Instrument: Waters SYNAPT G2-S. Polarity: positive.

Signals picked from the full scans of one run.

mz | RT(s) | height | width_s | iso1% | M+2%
139.100 | 193 | 1.6e2 | 18 | - | -
699.223 | 193 | 1.4e2 | 15 | - | -
199.185 | 195 | 2.3e2 | 19 | - | -
516.252 | 197 | 3.1e2 | 44 | - | -
101.951 | 197 | 2.5e2 | 24 | - | -
91.055 | 197 | 2.2e2 | 44 | - | -
1131.361 | 197 | 2.2e2 | 33 | - | -
270.318 | 197 | 2.0e2 | 35 | - | -
228.235 | 197 | 1.9e2 | 48 | - | -
368.434 | 197 | 1.8e2 | 13 | - | -
243.290 | 197 | 1.4e2 | 11 | - | -
376.363 | 199 | 2.2e2 | 24 | - | -
732.153 | 199 | 1.5e2 | 13 | - | -
169.968 | 200 | 1.6e2 | 33 | - | -
137.084 | 202 | 1.9e2 | 24 | - | -
847.277 | 206 | 1.4e2 | 18 | - | -
109.077 | 206 | 1.4e2 | 26 | - | -
153.116 | 208 | 2.7e2 | 103 | - | -
381.257 | 208 | 2.3e2 | 21 | - | -
403.415 | 208 | 1.3e2 | 21 | - | -
195.121 | 208 | 1.2e2 | 24 | - | -
779.164 | 210 | 3.1e2 | 50 | - | -
177.129 | 210 | 2.7e2 | 41 | - | -
332.303 | 210 | 2.1e2 | 22 | - | -
259.285 | 210 | 1.8e2 | 29 | - | -
663.468 | 212 | 2.5e2 | 13 | - | -
136.089 | 212 | 2.4e2 | 56 | - | -
530.537 | 212 | 1.9e2 | 15 | - | -
526.441 | 212 | 1.8e2 | 22 | - | -
191.146 | 212 | 1.4e2 | 13 | - | -
365.112 | 214 | 2.6e2 | 13 | - | -
731.157 | 216 | 3.0e2 | 7 | - | -
284.301 | 216 | 2.7e2 | 13 | - | -
366.416 | 216 | 2.5e2 | 33 | - | -
283.177 | 216 | 2.3e2 | 26 | - | -
985.299 | 216 | 2.2e2 | 15 | - | -
831.703 | 216 | 2.1e2 | 24 | - | -
522.606 | 216 | 1.8e2 | 28 | - | -
855.186 | 216 | 1.5e2 | 13 | - | -
166.088 | 216 | 1.4e2 | 22 | - | -
219.145 | 219 | 2.7e2 | 33 | - | -
282.054 | 221 | 2.5e2 | 24 | - | -
197.131 | 221 | 2.2e2 | 41 | - | -
394.446 | 221 | 2.2e2 | 26 | - | -
205.129 | 221 | 2.1e2 | 15 | - | -
332.978 | 221 | 1.6e2 | 22 | - | -
179.039 | 221 | 1.6e2 | 15 | - | -
321.137 | 223 | 2.5e2 | 48 | - | -
874.285 | 223 | 2.1e2 | 11 | - | -
221.087 | 225 | 2.6e2 | 28 | - | -
780.165 | 225 | 1.7e2 | 22 | - | -
283.052 | 225 | 1.2e2 | 26 | - | -
240.235 | 227 | 2.7e2 | 22 | - | -
229.145 | 227 | 2.7e2 | 19 | - | -
551.513 | 227 | 2.5e2 | 48 | - | -
1023.328 | 227 | 1.7e2 | 22 | - | -
277.107 | 227 | 1.5e2 | 20 | - | -
368.432 | 229 | 2.6e2 | 28 | - | -
381.258 | 229 | 2.5e2 | 11 | - | -
256.267 | 229 | 2.2e2 | 47 | - | -
333.006 | 229 | 1.4e2 | 15 | - | -
259.287 | 232 | 2.2e2 | 35 | - | -
346.355 | 236 | 2.8e2 | 15 | - | -
537.497 | 236 | 1.9e2 | 15 | - | -
138.104 | 236 | 1.4e2 | 11 | - | -
837.253 | 238 | 2.6e2 | 60 | - | -
985.296 | 238 | 2.0e2 | 13 | - | -
530.537 | 238 | 1.6e2 | 15 | - | -
173.084 | 238 | 1.2e2 | 22 | - | -
488.517 | 240 | 2.8e2 | 50 | - | -
253.147 | 240 | 2.0e2 | 37 | - | -
333.008 | 243 | 2.1e2 | 18 | - | -
284.301 | 243 | 1.5e2 | 32 | - | -
856.331 | 245 | 3.0e2 | 48 | - | -
269.306 | 245 | 2.9e2 | 26 | - | -
122.073 | 245 | 2.4e2 | 59 | - | -
272.263 | 245 | 2.2e2 | 67 | - | -
140.095 | 245 | 2.1e2 | 28 | - | -
338.349 | 245 | 2.0e2 | 69 | - | -
546.406 | 245 | 1.8e2 | 22 | - | -
721.519 | 245 | 1.6e2 | 37 | - | -
371.070 | 249 | 2.2e2 | 30 | - | -
539.247 | 249 | 1.6e2 | 15 | - | -
402.360 | 251 | 2.2e2 | 26 | - | -
374.350 | 251 | 1.6e2 | 19 | - | -
135.068 | 251 | 1.4e2 | 19 | - | -
309.046 | 253 | 2.0e2 | 20 | - | -
59.061 | 253 | 1.9e2 | 22 | - | -
327.205 | 256 | 2.7e2 | 43 | - | -
371.234 | 256 | 1.7e2 | 17 | - | -
845.715 | 258 | 2.4e2 | 19 | - | -
207.036 | 258 | 2.4e2 | 18 | - | -
233.077 | 258 | 2.2e2 | 22 | - | -
195.128 | 258 | 1.9e2 | 11 | - | -
217.106 | 258 | 1.8e2 | 16 | - | -
180.897 | 258 | 1.6e2 | 13 | - | -
694.197 | 260 | 2.1e2 | 19 | - | -
125.084 | 262 | 2.6e2 | 45 | - | -
364.325 | 262 | 2.2e2 | 15 | - | -
133.087 | 262 | 2.1e2 | 15 | - | -
91.055 | 264 | 2.4e2 | 28 | - | -
112.897 | 264 | 2.2e2 | 52 | - | -
608.391 | 264 | 1.8e2 | 19 | - | -
542.575 | 264 | 1.8e2 | 26 | - | -
843.699 | 266 | 2.5e2 | 41 | - | -
919.732 | 266 | 1.7e2 | 28 | - | -
815.665 | 266 | 1.6e2 | 26 | - | -
614.195 | 269 | 1.9e2 | 24 | - | -
431.095 | 271 | 2.7e2 | 73 | - | -
285.341 | 271 | 2.1e2 | 11 | - | -
711.231 | 273 | 2.7e2 | 17 | - | -
753.251 | 273 | 1.8e2 | 29 | - | -
357.074 | 275 | 2.2e2 | 28 | - | -
199.183 | 275 | 2.2e2 | 21 | - | -
237.082 | 275 | 2.2e2 | 20 | - | -
144.104 | 275 | 1.7e2 | 11 | - | -
539.173 | 277 | 2.8e2 | 39 | - | -
270.108 | 277 | 2.8e2 | 50 | - | -
180.127 | 277 | 2.2e2 | 20 | - | -
362.311 | 277 | 1.6e2 | 37 | - | -
550.630 | 280 | 2.8e2 | 17 | - | -
229.148 | 282 | 2.4e2 | 21 | - | -
269.307 | 282 | 1.9e2 | 11 | - | -
538.169 | 284 | 2.7e2 | 17 | - | -
520.340 | 284 | 1.8e2 | 22 | - | -
476.314 | 286 | 2.5e2 | 60 | - | -
166.110 | 286 | 2.4e2 | 28 | - | -
381.264 | 286 | 2.4e2 | 29 | - | -
261.135 | 286 | 2.3e2 | 41 | - | -
505.117 | 286 | 1.8e2 | 19 | - | -
874.277 | 288 | 2.5e2 | 41 | - | -
1132.328 | 288 | 2.4e2 | 15 | - | -
305.163 | 288 | 2.3e2 | 50 | - | -
163.118 | 288 | 2.0e2 | 28 | - | -
332.313 | 290 | 2.9e2 | 48 | - | -
366.417 | 290 | 2.5e2 | 22 | - | -
374.322 | 290 | 2.2e2 | 37 | - | -
831.696 | 293 | 2.3e2 | 24 | - | -
388.260 | 295 | 2.0e2 | 19 | - | -
634.464 | 297 | 2.5e2 | 47 | - | -
144.930 | 299 | 2.3e2 | 28 | - | -
832.704 | 299 | 2.0e2 | 22 | - | -
371.234 | 301 | 2.9e2 | 26 | - | -
859.732 | 301 | 2.4e2 | 24 | - | -
140.094 | 301 | 1.9e2 | 26 | - | -
432.288 | 301 | 1.6e2 | 18 | - | -
445.128 | 303 | 1.6e2 | 11 | - | -
153.115 | 306 | 3.2e2 | 52 | - | -
136.089 | 306 | 3.1e2 | 13 | - | -
551.513 | 306 | 2.0e2 | 18 | - | -
259.287 | 306 | 1.4e2 | 18 | - | -
381.085 | 308 | 2.0e2 | 13 | - | -
211.147 | 308 | 1.8e2 | 39 | - | -
694.196 | 308 | 1.7e2 | 33 | - | -
371.071 | 308 | 1.7e2 | 24 | - | -
789.651 | 310 | 2.6e2 | 24 | - | -
270.321 | 310 | 2.4e2 | 34 | - | -
192.126 | 310 | 1.9e2 | 16 | - | -
207.035 | 310 | 1.7e2 | 15 | - | -
538.170 | 312 | 2.0e2 | 17 | - | -
166.110 | 314 | 2.6e2 | 30 | - | -
570.612 | 314 | 2.6e2 | 13 | - | -
139.099 | 314 | 1.9e2 | 28 | - | -
753.253 | 314 | 1.4e2 | 20 | - | -
221.088 | 316 | 2.4e2 | 31 | - | -
282.056 | 316 | 2.2e2 | 70 | - | -
178.112 | 316 | 2.1e2 | 28 | - | -
122.073 | 316 | 1.8e2 | 20 | - | -
1059.317 | 320 | 3.1e2 | 39 | - | -
722.521 | 320 | 2.0e2 | 32 | - | -
501.295 | 320 | 1.7e2 | 20 | - | -
950.302 | 320 | 1.4e2 | 18 | - | -
551.645 | 322 | 2.8e2 | 45 | - | -
570.608 | 322 | 2.8e2 | 47 | - | -
721.515 | 322 | 2.1e2 | 26 | - | -
389.402 | 322 | 2.0e2 | 13 | - | -
284.300 | 324 | 2.5e2 | 37 | - | -
283.174 | 324 | 2.5e2 | 19 | - | -
869.710 | 326 | 3.0e2 | 28 | - | -
272.264 | 326 | 2.6e2 | 20 | - | -
59.060 | 327 | 1.6e2 | 18 | - | -
376.363 | 331 | 1.9e2 | 16 | - | -
430.096 | 333 | 3.0e2 | 52 | - | -
502.383 | 333 | 2.6e2 | 37 | - | -
873.742 | 333 | 2.1e2 | 26 | - | -
789.654 | 333 | 1.5e2 | 22 | - | -
290.227 | 335 | 3.1e2 | 13 | - | -
546.411 | 335 | 2.4e2 | 17 | - | -
126.078 | 335 | 2.0e2 | 18 | - | -
678.491 | 335 | 1.6e2 | 21 | - | -
876.283 | 335 | 1.6e2 | 13 | - | -
402.355 | 337 | 2.6e2 | 32 | - | -
357.073 | 337 | 2.1e2 | 28 | - | -
318.286 | 337 | 1.9e2 | 19 | - | -
985.285 | 337 | 1.8e2 | 17 | - | -
346.291 | 339 | 3.1e2 | 10 | - | -
431.091 | 339 | 1.7e2 | 13 | - | -
139.126 | 339 | 1.3e2 | 18 | - | -
614.194 | 341 | 2.5e2 | 30 | - | -
112.897 | 341 | 2.3e2 | 24 | - | -
342.024 | 341 | 1.4e2 | 13 | - | -
150.105 | 344 | 2.5e2 | 11 | - | -
136.089 | 344 | 2.2e2 | 24 | - | -
152.120 | 344 | 1.8e2 | 11 | - | -
165.115 | 344 | 1.6e2 | 22 | - | -
362.310 | 344 | 1.4e2 | 15 | - | -
346.352 | 346 | 2.3e2 | 31 | - | -
305.162 | 346 | 1.8e2 | 21 | - | -
817.682 | 348 | 2.8e2 | 47 | - | -
277.109 | 348 | 2.7e2 | 28 | - | -
1059.312 | 348 | 2.2e2 | 13 | - | -
259.287 | 348 | 2.0e2 | 26 | - | -
163.100 | 348 | 1.9e2 | 24 | - | -
431.096 | 348 | 1.8e2 | 26 | - | -
873.287 | 350 | 2.8e2 | 35 | - | -
233.080 | 350 | 2.2e2 | 8 | - | -
921.747 | 350 | 2.1e2 | 15 | - | -
949.296 | 350 | 2.0e2 | 24 | - | -
857.713 | 350 | 2.0e2 | 13 | - | -
284.297 | 350 | 1.5e2 | 15 | - | -
149.084 | 352 | 2.0e2 | 50 | - | -
815.667 | 354 | 2.2e2 | 37 | - | -
516.252 | 354 | 2.1e2 | 24 | - | -
504.118 | 354 | 1.8e2 | 33 | - | -
205.126 | 357 | 2.2e2 | 15 | - | -
156.044 | 357 | 2.0e2 | 9 | - | -
139.053 | 359 | 1.2e2 | 21 | - | -
126.079 | 361 | 1.9e2 | 16 | - | -
368.433 | 361 | 1.7e2 | 8 | - | -
346.291 | 363 | 2.4e2 | 52 | - | -
177.130 | 363 | 2.2e2 | 66 | - | -
140.094 | 363 | 1.8e2 | 28 | - | -
721.524 | 363 | 1.7e2 | 18 | - | -
539.253 | 363 | 1.6e2 | 19 | - | -
300.294 | 365 | 2.4e2 | 37 | - | -
1059.327 | 365 | 2.3e2 | 20 | - | -
409.191 | 365 | 2.2e2 | 64 | - | -
542.575 | 365 | 2.0e2 | 39 | - | -
225.164 | 365 | 1.9e2 | 19 | - | -
775.638 | 365 | 1.9e2 | 15 | - | -
321.135 | 367 | 2.5e2 | 50 | - | -
408.369 | 367 | 1.4e2 | 22 | - | -
178.111 | 370 | 3.1e2 | 28 | - | -
1059.313 | 372 | 2.8e2 | 60 | - | -
283.056 | 372 | 1.9e2 | 18 | - | -
318.258 | 374 | 2.9e2 | 58 | - | -
409.281 | 374 | 2.6e2 | 28 | - | -
753.250 | 374 | 2.0e2 | 50 | - | -
722.519 | 374 | 1.6e2 | 21 | - | -
789.645 | 374 | 1.6e2 | 13 | - | -
284.300 | 376 | 2.9e2 | 13 | - | -
539.245 | 376 | 2.6e2 | 28 | - | -
83.086 | 376 | 2.1e2 | 28 | - | -
364.327 | 376 | 1.8e2 | 22 | - | -
382.262 | 378 | 2.4e2 | 41 | - | -
817.674 | 378 | 2.3e2 | 19 | - | -
488.516 | 378 | 1.8e2 | 30 | - | -
634.461 | 378 | 1.4e2 | 15 | - | -
476.314 | 381 | 3.1e2 | 69 | - | -
332.313 | 381 | 2.7e2 | 13 | - | -
138.104 | 381 | 2.4e2 | 28 | - | -
109.078 | 381 | 1.5e2 | 24 | - | -
376.363 | 383 | 2.0e2 | 28 | - | -
136.088 | 385 | 2.7e2 | 28 | - | -
388.260 | 385 | 2.7e2 | 19 | - | -
410.277 | 385 | 2.3e2 | 33 | - | -
205.125 | 385 | 2.1e2 | 9 | - | -
235.173 | 385 | 1.4e2 | 21 | - | -
112.897 | 387 | 3.0e2 | 41 | - | -
570.608 | 387 | 2.7e2 | 81 | - | -
179.038 | 387 | 2.7e2 | 24 | - | -
318.286 | 387 | 2.5e2 | 26 | - | -
144.930 | 389 | 2.8e2 | 73 | - | -
432.287 | 389 | 2.4e2 | 31 | - | -
318.262 | 391 | 2.7e2 | 22 | - | -
231.255 | 391 | 2.3e2 | 19 | - | -
815.662 | 394 | 2.4e2 | 28 | - | -
381.085 | 394 | 2.1e2 | 28 | - | -
921.748 | 394 | 2.0e2 | 26 | - | -
261.136 | 394 | 1.6e2 | 17 | - | -
546.407 | 396 | 2.5e2 | 67 | - | -
415.263 | 396 | 1.8e2 | 19 | - | -
288.258 | 398 | 2.6e2 | 69 | - | -
368.433 | 398 | 2.2e2 | 18 | - | -
178.126 | 398 | 2.0e2 | 13 | - | -
402.357 | 400 | 3.0e2 | 13 | - | -
197.131 | 400 | 2.2e2 | 37 | - | -
137.083 | 400 | 1.5e2 | 34 | - | -
285.211 | 402 | 2.6e2 | 33 | - | -
262.194 | 402 | 2.3e2 | 20 | - | -
374.347 | 402 | 2.0e2 | 22 | - | -
286.315 | 402 | 1.9e2 | 24 | - | -
457.281 | 404 | 2.9e2 | 11 | - | -
126.079 | 404 | 2.4e2 | 43 | - | -
803.663 | 404 | 2.4e2 | 15 | - | -
364.327 | 404 | 2.0e2 | 24 | - | -
829.684 | 404 | 1.6e2 | 20 | - | -
733.151 | 404 | 1.5e2 | 18 | - | -
211.148 | 404 | 1.2e2 | 13 | - | -
897.746 | 407 | 2.7e2 | 17 | - | -
693.189 | 411 | 2.7e2 | 60 | - | -
843.698 | 411 | 2.1e2 | 26 | - | -
985.287 | 411 | 1.9e2 | 28 | - | -
430.249 | 411 | 1.5e2 | 14 | - | -
763.240 | 413 | 2.9e2 | 35 | - | -
170.131 | 413 | 2.5e2 | 43 | - | -
871.732 | 415 | 2.0e2 | 22 | - | -
164.096 | 419 | 2.6e2 | 20 | - | -
128.119 | 419 | 2.4e2 | 22 | - | -
139.052 | 419 | 1.7e2 | 20 | - | -
428.042 | 421 | 3.0e2 | 66 | - | -
365.164 | 421 | 2.8e2 | 58 | - | -
277.109 | 421 | 2.8e2 | 77 | - | -
678.488 | 421 | 2.7e2 | 50 | - | -
753.245 | 421 | 2.0e2 | 15 | - | -
327.387 | 423 | 1.5e2 | 30 | - | -
508.010 | 424 | 2.3e2 | 8 | - | -
564.369 | 424 | 2.2e2 | 31 | - | -
288.256 | 424 | 1.9e2 | 24 | - | -
539.246 | 426 | 2.9e2 | 13 | - | -
817.682 | 426 | 2.7e2 | 37 | - | -
239.152 | 428 | 2.6e2 | 73 | - | -
148.089 | 428 | 2.6e2 | 32 | - | -
332.314 | 428 | 2.3e2 | 20 | - | -
516.251 | 428 | 2.0e2 | 28 | - | -
837.251 | 432 | 2.8e2 | 37 | - | -
139.100 | 432 | 2.8e2 | 58 | - | -
109.077 | 432 | 2.0e2 | 28 | - | -
217.107 | 434 | 2.2e2 | 31 | - | -
608.395 | 434 | 2.2e2 | 26 | - | -
89.061 | 434 | 2.0e2 | 22 | - | -
268.269 | 434 | 1.7e2 | 28 | - | -
139.052 | 436 | 2.7e2 | 50 | - | -
502.382 | 436 | 2.2e2 | 43 | - | -
285.337 | 436 | 2.1e2 | 20 | - | -
155.131 | 436 | 2.1e2 | 18 | - | -
504.114 | 436 | 1.4e2 | 17 | - | -
409.190 | 438 | 2.5e2 | 18 | - | -
191.145 | 438 | 2.3e2 | 11 | - | -
430.096 | 440 | 3.1e2 | 15 | - | -
215.259 | 440 | 2.9e2 | 30 | - | -
604.367 | 440 | 2.0e2 | 28 | - | -
321.137 | 441 | 2.7e2 | 28 | - | -
318.284 | 441 | 2.6e2 | 43 | - | -
520.338 | 441 | 2.4e2 | 44 | - | -
445.127 | 441 | 1.7e2 | 19 | - | -
635.468 | 441 | 1.5e2 | 22 | - | -
332.816 | 445 | 1.8e2 | 15 | - | -
239.153 | 447 | 2.4e2 | 22 | - | -
138.057 | 447 | 1.8e2 | 43 | - | -
140.095 | 447 | 1.8e2 | 33 | - | -
231.139 | 449 | 2.5e2 | 13 | - | -
562.348 | 449 | 1.8e2 | 20 | - | -
501.300 | 451 | 2.5e2 | 48 | - | -
722.519 | 451 | 1.8e2 | 45 | - | -
171.152 | 453 | 2.3e2 | 41 | - | -
564.371 | 453 | 1.8e2 | 18 | - | -
261.134 | 455 | 2.4e2 | 28 | - | -
457.275 | 455 | 2.2e2 | 39 | - | -
753.257 | 455 | 1.8e2 | 34 | - | -
120.983 | 455 | 1.6e2 | 20 | - | -
453.218 | 458 | 1.9e2 | 15 | - | -
911.275 | 460 | 2.4e2 | 31 | - | -
460.490 | 460 | 2.0e2 | 11 | - | -
874.283 | 460 | 1.9e2 | 24 | - | -
518.318 | 460 | 1.6e2 | 26 | - | -
132.104 | 462 | 3.0e2 | 24 | - | -
259.286 | 462 | 2.9e2 | 39 | - | -
197.131 | 462 | 2.5e2 | 22 | - | -
97.077 | 462 | 2.1e2 | 13 | - | -
430.095 | 462 | 2.1e2 | 18 | - | -
174.898 | 462 | 1.9e2 | 43 | - | -
332.302 | 462 | 1.8e2 | 17 | - | -
409.191 | 464 | 2.0e2 | 16 | - | -
590.436 | 466 | 2.9e2 | 19 | - | -
167.095 | 471 | 3.1e2 | 15 | - | -
164.095 | 471 | 2.8e2 | 26 | - | -
182.106 | 471 | 2.7e2 | 20 | - | -
112.097 | 471 | 2.6e2 | 20 | - | -
479.285 | 471 | 2.3e2 | 21 | - | -
134.073 | 471 | 2.3e2 | 22 | - | -
217.109 | 471 | 2.0e2 | 46 | - | -
207.127 | 473 | 3.0e2 | 20 | - | -
388.401 | 473 | 3.0e2 | 45 | - | -
634.465 | 473 | 2.8e2 | 34 | - | -
182.131 | 473 | 2.5e2 | 18 | - | -
187.101 | 473 | 1.7e2 | 11 | - | -
366.219 | 475 | 2.9e2 | 19 | - | -
321.136 | 475 | 2.8e2 | 35 | - | -
191.144 | 475 | 1.5e2 | 20 | - | -
168.127 | 482 | 2.5e2 | 20 | - | -
272.165 | 482 | 2.5e2 | 29 | - | -
128.120 | 482 | 2.5e2 | 32 | - | -
197.132 | 482 | 2.0e2 | 20 | - | -
167.132 | 484 | 3.1e2 | 20 | - | -
836.243 | 484 | 3.0e2 | 24 | - | -
173.084 | 484 | 2.9e2 | 31 | - | -
613.195 | 484 | 2.6e2 | 50 | - | -
570.605 | 484 | 2.6e2 | 54 | - | -
520.345 | 484 | 2.5e2 | 43 | - | -
